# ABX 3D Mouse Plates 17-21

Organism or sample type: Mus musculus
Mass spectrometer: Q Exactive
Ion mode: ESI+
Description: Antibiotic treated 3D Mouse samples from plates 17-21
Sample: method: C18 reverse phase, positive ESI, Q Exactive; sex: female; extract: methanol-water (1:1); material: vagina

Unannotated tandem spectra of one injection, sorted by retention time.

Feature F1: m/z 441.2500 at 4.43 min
441.2461   100
367.1751   26
323.3893   6
121.0289   6

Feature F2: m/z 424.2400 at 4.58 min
424.2387   100
362.1959   3
71.2516   3
111.4663   3
167.4547   3
112.7898   3
75.2365   3
66.3745   3
115.3784   3

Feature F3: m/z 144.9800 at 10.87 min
121.9663   100
62.9296   19
103.9557   11
144.9825   3

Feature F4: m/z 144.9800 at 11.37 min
121.9663   100
62.9296   22
103.9557   10
144.9823   2
